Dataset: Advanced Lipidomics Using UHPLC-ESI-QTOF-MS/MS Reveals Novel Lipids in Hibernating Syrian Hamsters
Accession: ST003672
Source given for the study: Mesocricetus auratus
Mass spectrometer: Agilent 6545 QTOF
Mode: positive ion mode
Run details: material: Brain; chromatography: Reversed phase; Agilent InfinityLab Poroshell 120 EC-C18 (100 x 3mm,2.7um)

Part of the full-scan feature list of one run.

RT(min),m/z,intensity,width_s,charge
2.08,662.401,5.4e2,5,-
2.08,287.208,5.2e2,27,-
2.08,503.371,4.7e2,5,-
2.08,468.388,8.9e2,15,-
2.08,455.314,7.7e2,4,-
2.08,517.397,5.5e2,4,-
2.09,354.300,6.5e2,8,-
2.09,456.284,5.5e2,3,-
2.09,558.421,5.1e2,17,-
2.09,412.353,1.3e3,5,-
2.09,455.338,1.2e3,4,1
2.09,737.348,9.6e2,3,1
2.09,398.232,6.5e2,5,-
2.09,416.324,6.1e2,5,-
2.10,715.366,2.0e3,3,1
2.10,157.170,4.8e2,3,-
2.10,390.267,1.2e3,4,-
2.10,710.470,9.3e2,4,1
2.11,412.317,5.8e2,6,-
2.11,722.423,5.1e2,5,-
2.12,502.292,1.2e3,3,1
2.12,468.371,9.2e2,4,-
2.12,363.275,5.6e2,5,-
2.12,674.400,1.1e3,4,1
2.12,473.324,7.8e2,4,-
2.13,434.333,1.2e3,5,-
2.13,580.324,1.4e3,4,1
2.13,375.276,1.0e3,4,1
2.13,421.328,7.3e2,3,-
2.13,442.362,5.6e2,4,-
2.14,594.340,1.5e3,5,1
2.14,708.415,5.0e2,10,-
2.14,429.285,1.4e3,5,1
2.15,678.433,9.4e2,5,1
2.15,228.178,6.6e2,10,-
2.15,596.354,1.1e3,4,1
2.15,332.964,8.6e2,3,-
2.16,531.415,1.3e3,4,1
2.16,371.326,4.8e2,29,-
2.17,489.367,4.6e2,7,-
2.19,400.353,1.2e3,4,-
2.19,103.131,5.6e2,16,-
2.19,490.293,4.7e2,3,-
2.19,640.345,8.9e2,5,1
2.19,332.330,8.8e2,13,-
2.19,413.253,5.6e2,3,-
2.20,624.352,5.2e2,5,-
2.20,449.323,2.0e3,4,1
2.20,648.312,1.9e3,4,1
2.20,688.416,1.6e3,4,1
2.20,391.270,1.3e3,4,-
2.20,692.275,5.8e2,3,-
2.21,537.366,1.1e3,4,1
2.21,457.363,9.5e2,6,-
2.21,339.289,8.4e2,6,-
2.22,285.229,1.7e3,209,-
2.22,724.486,1.3e3,4,1
2.22,670.293,8.5e2,5,-
2.23,520.338,7.9e2,6,-
2.23,458.360,5.2e2,6,-
2.23,413.339,4.6e2,9,-
2.24,522.319,8.0e2,3,-
2.24,178.123,6.2e2,83,-
2.24,680.449,2.2e3,4,1
2.24,524.298,1.4e3,4,1
2.24,580.371,1.2e3,5,1
2.25,284.331,1.3e3,10,-
2.25,384.304,6.2e2,13,-
2.25,538.314,1.9e3,4,1
2.25,696.418,4.6e2,7,-
2.26,483.320,1.1e3,4,1
2.26,313.274,7.0e2,4,-
2.27,676.382,4.6e2,4,-
2.27,552.329,1.0e3,4,1
2.27,226.134,5.5e2,54,-
2.28,376.745,6.4e2,6,2
2.28,704.413,5.8e2,6,-
2.28,638.368,5.1e2,7,-
2.29,652.381,1.2e3,4,-
2.29,463.130,1.9e3,4,1
2.29,297.082,1.8e3,3,1
2.29,149.045,8.5e2,4,-
2.29,281.051,8.1e2,3,-
2.30,371.101,1.9e3,3,1
2.30,445.120,1.8e3,4,1
2.30,223.064,1.8e3,4,1
2.30,389.291,1.0e3,5,-
2.30,167.055,6.5e2,5,-
2.30,521.183,5.8e2,3,-
2.30,489.369,5.6e2,6,-
2.30,384.296,4.8e2,4,-
2.30,480.156,4.6e2,3,-
2.31,666.397,1.6e3,4,1
2.31,567.340,1.5e3,4,-
2.31,400.350,5.0e2,3,-
2.31,116.070,4.6e2,3,-
2.32,581.358,1.9e3,6,1
2.32,580.360,1.8e3,4,-
2.32,505.394,1.1e3,4,1
2.32,718.427,8.1e2,4,1
2.32,397.302,4.9e2,6,-
2.33,611.368,8.3e2,5,-
2.33,443.350,6.9e2,12,-
2.33,553.315,6.5e2,4,-
2.33,441.323,6.3e2,5,-
2.34,455.300,1.0e3,7,1
2.34,519.415,9.6e2,3,-
2.34,385.306,8.7e2,11,-
2.34,447.343,1.2e3,6,-
2.34,401.291,1.2e3,6,1
2.35,668.378,8.7e2,6,-
2.35,694.429,5.0e2,6,-
2.35,414.321,8.9e2,6,-
2.35,352.295,7.3e2,4,-
2.35,540.329,6.8e2,5,-
2.36,594.378,8.8e2,7,-
2.36,662.367,7.1e2,4,-
2.36,702.430,5.2e2,5,-
2.37,692.448,9.4e2,4,1
2.37,610.335,5.0e2,4,-
2.37,190.941,4.8e2,6,-
2.37,437.302,1.8e3,4,1
2.38,412.389,1.7e3,4,1
2.38,390.297,6.0e2,7,-
2.38,286.233,5.0e2,3,-
2.39,678.397,1.3e3,4,1
2.39,692.413,1.0e3,6,1
2.39,374.326,7.3e2,10,-
2.39,135.044,5.6e2,8,-
2.39,624.386,1.0e3,5,-
2.39,198.185,6.2e2,13,-
2.39,344.314,6.0e2,4,-
2.39,151.096,5.0e2,9,-
2.40,567.330,1.2e3,4,1
2.40,447.248,1.2e3,4,1
2.40,455.338,8.3e2,4,-
2.40,417.286,1.4e3,5,1
2.40,313.274,9.9e2,4,-
2.40,439.268,8.0e2,4,-
2.40,564.330,7.2e2,4,1
2.40,589.311,5.2e2,2,-
2.41,469.230,5.1e2,3,-
2.41,522.319,4.7e2,3,-
2.41,475.339,2.2e3,6,1
2.41,554.393,2.2e3,3,1
2.41,426.368,1.4e3,7,-
2.41,634.372,8.3e2,3,-
2.41,397.308,7.3e2,12,-
2.41,676.383,6.5e2,4,1
2.42,459.379,6.5e2,5,-
2.42,600.326,5.4e2,4,-
2.42,578.345,1.2e3,5,1
2.42,636.389,8.7e2,12,-
2.42,451.282,8.0e2,4,-
2.43,339.289,1.1e3,4,1
2.43,433.272,7.2e2,4,-
2.43,419.351,6.2e2,3,-
2.43,469.375,5.1e2,2,-
2.44,596.374,4.7e2,3,-
2.45,712.437,1.5e3,4,1
2.45,636.351,1.1e3,4,1
2.45,698.423,1.0e3,4,1
2.45,411.357,5.1e2,7,-
2.46,593.356,7.5e2,4,-
2.46,733.446,5.1e2,3,-
2.46,652.415,4.9e2,8,-
2.46,622.373,6.8e2,9,-
2.46,300.202,5.4e2,43,-
2.46,681.416,5.2e2,4,-
2.47,732.445,5.9e2,4,-
2.47,674.401,4.9e2,6,-
2.48,680.413,1.3e3,5,-
2.48,607.372,9.7e2,11,-
2.48,475.388,8.6e2,4,-
2.48,417.335,7.1e2,5,-
2.49,650.366,6.9e2,5,-
2.49,696.410,4.9e2,8,-
2.50,694.428,1.2e3,6,1
2.50,411.321,1.0e3,13,-
2.50,286.231,4.6e2,7,-
2.50,476.306,5.0e2,34,-
2.51,476.274,1.3e3,3,1
2.51,710.422,5.4e2,7,-
2.52,298.274,1.2e3,4,-
2.52,639.398,1.1e3,4,1
2.52,279.093,4.6e2,8,-
2.52,650.401,8.4e2,8,1
2.52,356.321,6.3e2,6,-
2.53,582.373,1.7e3,4,1
2.53,568.360,8.3e2,4,-
2.53,496.420,6.7e2,8,-
2.53,396.310,9.5e2,4,-
2.53,313.273,9.2e2,4,-
2.53,666.432,9.0e2,4,1
2.53,282.279,7.0e2,5,-
2.53,624.422,5.7e2,3,-
2.53,439.381,4.9e2,12,-
2.53,517.397,4.7e2,13,-
2.54,300.289,1.7e3,6,1
2.54,491.383,1.6e3,4,1
